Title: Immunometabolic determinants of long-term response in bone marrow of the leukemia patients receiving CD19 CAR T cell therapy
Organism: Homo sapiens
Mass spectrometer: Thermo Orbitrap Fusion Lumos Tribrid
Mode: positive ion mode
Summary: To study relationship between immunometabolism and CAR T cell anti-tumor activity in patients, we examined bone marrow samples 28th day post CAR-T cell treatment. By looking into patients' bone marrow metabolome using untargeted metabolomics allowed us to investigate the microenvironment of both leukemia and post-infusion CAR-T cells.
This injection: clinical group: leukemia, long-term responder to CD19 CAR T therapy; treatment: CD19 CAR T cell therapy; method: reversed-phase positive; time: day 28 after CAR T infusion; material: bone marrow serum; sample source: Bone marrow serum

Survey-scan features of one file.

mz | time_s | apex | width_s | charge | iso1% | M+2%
144.9568 | 2 | 4.5e6 | 1 | - | - | -
164.9940 | 2 | 2.1e6 | 2 | - | - | -
159.9691 | 2 | 2.0e6 | 6 | - | - | -
182.9853 | 2 | 2.0e6 | 28 | - | - | -
153.1274 | 2 | 9.7e5 | 53 | - | - | -
116.9719 | 2 | 7.5e5 | 2 | - | - | -
295.8970 | 2 | 6.9e5 | 7 | - | - | -
194.9435 | 2 | 6.8e5 | 6 | - | - | -
268.2456 | 3 | 2.8e6 | 8 | 1 | 17 | -
158.0029 | 3 | 2.8e6 | 34 | - | - | -
165.9821 | 3 | 7.9e5 | 12 | - | - | -
141.9782 | 3 | 4.6e6 | 51 | - | - | -
137.9869 | 3 | 3.1e6 | 47 | 1 | 2 | -
138.9861 | 3 | 2.7e6 | 8 | - | - | -
140.9820 | 3 | 2.5e6 | 2 | - | - | -
217.9596 | 3 | 1.5e6 | 46 | - | - | -
149.9665 | 3 | 1.2e6 | 23 | - | - | -
153.9978 | 3 | 1.2e6 | 13 | - | - | -
154.9693 | 3 | 6.2e5 | 31 | - | - | -
190.9931 | 4 | 2.6e6 | 21 | 1 | 7 | 8
145.0495 | 4 | 5.9e5 | 3 | - | - | -
125.9862 | 4 | 1.1e6 | 3 | - | - | -
128.9507 | 6 | 2.5e6 | 6 | - | - | -
140.9820 | 6 | 2.3e6 | 4 | - | - | -
130.0079 | 7 | 8.8e5 | 6 | - | - | -
139.9872 | 7 | 8.2e5 | 9 | - | - | -
125.9862 | 11 | 1.6e6 | 19 | - | - | -
138.9861 | 11 | 2.7e6 | 21 | - | - | -
140.9820 | 11 | 2.2e6 | 7 | - | - | -
128.9507 | 11 | 2.0e6 | 35 | - | - | -
126.1365 | 11 | 9.1e5 | 6 | - | - | -
130.0079 | 12 | 1.0e6 | 10 | - | - | -
127.0389 | 12 | 5.7e5 | 7 | - | - | -
139.9872 | 14 | 7.0e5 | 40 | - | - | -
126.1364 | 16 | 7.5e5 | 5 | - | - | -
140.9820 | 18 | 2.1e6 | 3 | - | - | -
126.1364 | 18 | 8.0e5 | 7 | - | - | -
130.9664 | 19 | 1.2e6 | 6 | - | - | -
181.9928 | 19 | 8.8e5 | 51 | - | - | -
127.0389 | 19 | 5.9e5 | 13 | - | - | -
149.0233 | 20 | 6.5e5 | 20 | - | - | -
130.0079 | 21 | 8.9e5 | 5 | - | - | -
151.0965 | 22 | 6.2e5 | 17 | - | - | -
125.9862 | 25 | 1.5e6 | 5 | - | - | -
130.9664 | 25 | 1.3e6 | 4 | - | - | -
140.9820 | 26 | 2.2e6 | 20 | - | - | -
130.0079 | 26 | 9.4e5 | 5 | - | - | -
126.1364 | 26 | 8.0e5 | 5 | - | - | -
130.9664 | 29 | 1.2e6 | 4 | - | - | -
126.1364 | 30 | 8.2e5 | 3 | - | - | -
127.0389 | 32 | 5.9e5 | 9 | - | - | -
125.9862 | 33 | 1.5e6 | 8 | - | - | -
130.9664 | 33 | 1.1e6 | 5 | - | - | -
126.1364 | 34 | 8.0e5 | 3 | - | - | -
224.8991 | 37 | 6.8e5 | 45 | - | - | -
135.9454 | 37 | 6.6e5 | 15 | - | - | -
204.9279 | 37 | 6.6e5 | 51 | - | - | -
128.0192 | 37 | 5.8e5 | 35 | 1 | 13 | -
138.9861 | 38 | 2.3e6 | 16 | - | - | -
126.1364 | 38 | 8.8e5 | 3 | - | - | -
130.0079 | 38 | 8.5e5 | 9 | - | - | -
195.1227 | 38 | 1.9e6 | 47 | - | - | -
145.0495 | 38 | 9.9e5 | 42 | - | - | -
239.1491 | 39 | 7.6e5 | 47 | - | - | -
151.0965 | 39 | 7.3e5 | 21 | - | - | -
235.1807 | 40 | 2.1e6 | 49 | - | - | -
140.9820 | 40 | 2.0e6 | 7 | - | - | -
127.0390 | 40 | 5.8e5 | 15 | - | - | -
135.9453 | 41 | 7.3e5 | 4 | - | - | -
357.0673 | 42 | 8.3e5 | 25 | - | - | -
126.0913 | 42 | 6.9e5 | 47 | - | - | -
143.0338 | 44 | 5.7e5 | 13 | - | - | -
126.1364 | 44 | 7.7e5 | 5 | - | - | -
130.0079 | 45 | 8.7e5 | 4 | - | - | -
138.9860 | 46 | 2.2e6 | 7 | - | - | -
126.1365 | 46 | 8.1e5 | 9 | 1 | 8 | -
128.9507 | 47 | 1.4e6 | 2 | - | - | -
140.9820 | 48 | 2.1e6 | 3 | - | - | -
355.0700 | 48 | 5.1e6 | 24 | - | - | -
105.0032 | 48 | 1.0e6 | 2 | - | - | -
128.9507 | 49 | 1.2e6 | 3 | - | - | -
143.9968 | 49 | 7.9e5 | 4 | - | - | -
102.9702 | 49 | 6.9e5 | 6 | - | - | -
149.0233 | 49 | 6.8e5 | 30 | - | - | -
146.0298 | 49 | 6.6e5 | 3 | - | - | -
125.9862 | 50 | 3.5e6 | 6 | 1 | 4 | -
100.0243 | 50 | 1.1e6 | 6 | 1 | 15 | 19
137.9869 | 51 | 2.3e6 | 5 | 1 | 3 | -
152.0360 | 51 | 1.4e6 | 6 | 1 | 10 | -
235.9522 | 51 | 1.1e6 | 6 | 1 | 23 | 81
145.0496 | 51 | 8.9e5 | 5 | - | - | -
123.0403 | 51 | 8.7e5 | 5 | - | - | -
212.9360 | 51 | 7.7e5 | 6 | 1 | 21 | 46
223.9891 | 51 | 6.0e5 | 6 | 1 | 24 | -
263.9469 | 52 | 1.4e6 | 6 | 1 | 20 | 22
132.9981 | 52 | 1.1e6 | 6 | - | - | -
143.9967 | 52 | 6.4e5 | 2 | - | - | -
153.0328 | 52 | 1.9e6 | 6 | - | - | -
105.0033 | 52 | 1.5e6 | 5 | - | - | -
156.0142 | 52 | 1.1e6 | 6 | 1 | 15 | 20
144.9611 | 52 | 8.0e5 | 29 | - | - | -
146.0299 | 52 | 7.1e5 | 4 | 1 | 15 | -
356.0704 | 53 | 1.4e6 | 24 | - | - | -
374.0990 | 53 | 6.5e5 | 24 | - | - | -
309.1660 | 53 | 6.2e5 | 3 | - | - | -
215.0888 | 54 | 7.4e5 | 7 | - | - | -
204.9570 | 54 | 2.4e6 | 5 | - | - | -
424.8960 | 54 | 1.2e6 | 5 | - | - | -
244.9149 | 54 | 9.8e5 | 3 | - | - | -
312.9025 | 54 | 9.4e5 | 3 | - | - | -
380.8896 | 54 | 8.7e5 | 2 | - | - | -
516.8646 | 54 | 8.4e5 | 2 | - | - | -
220.9348 | 54 | 7.2e5 | 4 | - | - | -
584.8529 | 54 | 5.9e5 | 3 | - | - | -
476.9067 | 55 | 3.1e6 | 5 | 1 | 22 | -
340.9319 | 55 | 2.9e6 | 4 | 1 | 20 | 15
835.8283 | 55 | 1.3e6 | 4 | - | - | -
288.9220 | 55 | 1.2e6 | 6 | - | - | -
859.8316 | 55 | 7.3e5 | 5 | - | - | -
408.9195 | 56 | 4.6e6 | 4 | 1 | 16 | -
680.8689 | 56 | 4.3e6 | 5 | 1 | 24 | -
748.8561 | 56 | 4.3e6 | 4 | 1 | 24 | 20
612.8816 | 56 | 3.8e6 | 5 | 1 | 26 | 17
544.8943 | 56 | 3.5e6 | 5 | 1 | 19 | -
884.8306 | 56 | 3.5e6 | 4 | 1 | 24 | -
759.8537 | 56 | 2.1e6 | 4 | 2 | 50 | -
691.8663 | 56 | 2.0e6 | 5 | - | - | -
623.8791 | 56 | 1.6e6 | 4 | 2 | 39 | -
794.3487 | 56 | 1.1e6 | 4 | 2 | 90 | -
930.3222 | 56 | 9.2e5 | 4 | 2 | 88 | -
696.8453 | 56 | 9.2e5 | 5 | - | - | -
832.8197 | 56 | 8.9e5 | 4 | - | - | -
492.8834 | 56 | 7.9e5 | 4 | - | - | -
964.3157 | 56 | 7.6e5 | 3 | - | - | -
356.9089 | 56 | 7.4e5 | 4 | - | - | -
1100.2917 | 56 | 5.9e5 | 3 | - | - | -
816.8438 | 56 | 3.6e6 | 4 | 1 | 28 | 21
952.8180 | 56 | 2.6e6 | 5 | 1 | 35 | -
725.8600 | 56 | 2.6e6 | 4 | 1 | 32 | -
793.8472 | 56 | 2.3e6 | 4 | 1 | 42 | -
767.8408 | 56 | 1.3e6 | 4 | 1 | 48 | -
665.8605 | 56 | 1.3e6 | 4 | - | - | -
589.8852 | 56 | 1.2e6 | 4 | - | - | -
631.8664 | 56 | 1.1e6 | 4 | - | - | -
201.0734 | 56 | 1.0e6 | 11 | - | - | -
692.3677 | 56 | 8.1e5 | 4 | 2 | 87 | -
658.3745 | 56 | 7.7e5 | 4 | 2 | 101 | -
628.8582 | 56 | 7.3e5 | 4 | - | - | -
110.0713 | 56 | 6.2e5 | 6 | - | - | -
997.8095 | 57 | 2.4e6 | 5 | 1 | 34 | -
657.8729 | 57 | 2.3e6 | 5 | - | - | -
861.8344 | 57 | 2.2e6 | 5 | 1 | 45 | -
827.8409 | 57 | 2.1e6 | 4 | 2 | 52 | -
895.8282 | 57 | 1.9e6 | 4 | 2 | 62 | -
801.8349 | 57 | 1.6e6 | 3 | - | - | -
963.8153 | 57 | 1.5e6 | 4 | - | - | -
733.8477 | 57 | 1.5e6 | 5 | - | - | -
699.8540 | 57 | 1.3e6 | 6 | - | - | -
764.8322 | 57 | 1.2e6 | 5 | - | - | -
869.8216 | 57 | 1.2e6 | 4 | - | - | -
937.8098 | 57 | 1.1e6 | 4 | - | - | -
1031.8008 | 57 | 1.1e6 | 4 | - | - | -
726.3609 | 57 | 9.9e5 | 4 | 2 | 85 | -
877.8103 | 57 | 9.2e5 | 3 | - | - | -
245.0997 | 57 | 7.9e5 | 7 | - | - | -
900.8067 | 57 | 7.6e5 | 3 | - | - | -
629.8620 | 57 | 6.7e5 | 3 | - | - | -
992.7843 | 57 | 6.7e5 | 6 | - | - | -
327.0517 | 57 | 3.5e6 | 7 | - | - | -
929.8212 | 57 | 2.7e6 | 4 | 1 | 29 | -
1133.7839 | 57 | 1.7e6 | 5 | - | - | -
178.2863 | 57 | 1.6e6 | 8 | - | - | -
1020.8062 | 57 | 1.5e6 | 6 | - | - | -
1099.7861 | 57 | 1.1e6 | 6 | - | - | -
711.9122 | 57 | 1.1e6 | 4 | - | - | -
903.8151 | 57 | 1.1e6 | 4 | - | - | -
1167.7752 | 57 | 9.8e5 | 3 | - | - | -
825.8381 | 57 | 9.0e5 | 4 | - | - | -
1005.7970 | 57 | 6.8e5 | 4 | - | - | -
560.8706 | 57 | 6.6e5 | 5 | - | - | -
734.9761 | 58 | 2.1e6 | 6 | - | - | -
516.9980 | 58 | 1.6e6 | 6 | - | - | -
854.8938 | 58 | 1.5e6 | 5 | - | - | -
261.1309 | 58 | 1.3e6 | 9 | - | - | -
971.8027 | 58 | 1.2e6 | 4 | - | - | -
1201.7711 | 58 | 1.1e6 | 4 | - | - | -
720.9602 | 58 | 1.1e6 | 6 | - | - | -
692.9136 | 58 | 1.0e6 | 5 | - | - | -
726.9064 | 58 | 9.5e5 | 3 | - | - | -
915.8731 | 58 | 8.4e5 | 4 | - | - | -
949.8680 | 58 | 8.4e5 | 4 | - | - | -
1320.0729 | 58 | 8.1e5 | 3 | - | - | -
115.0866 | 58 | 7.9e5 | 7 | - | - | -
780.3396 | 58 | 6.5e5 | 4 | - | - | -
1314.7481 | 58 | 3.9e6 | 3 | - | - | -
1088.1250 | 58 | 3.0e6 | 3 | - | - | -
177.0611 | 58 | 2.8e6 | 7 | - | - | -
173.0785 | 58 | 2.7e6 | 9 | - | - | -
666.9888 | 58 | 2.6e6 | 6 | - | - | -
133.0971 | 58 | 2.5e6 | 7 | - | - | -
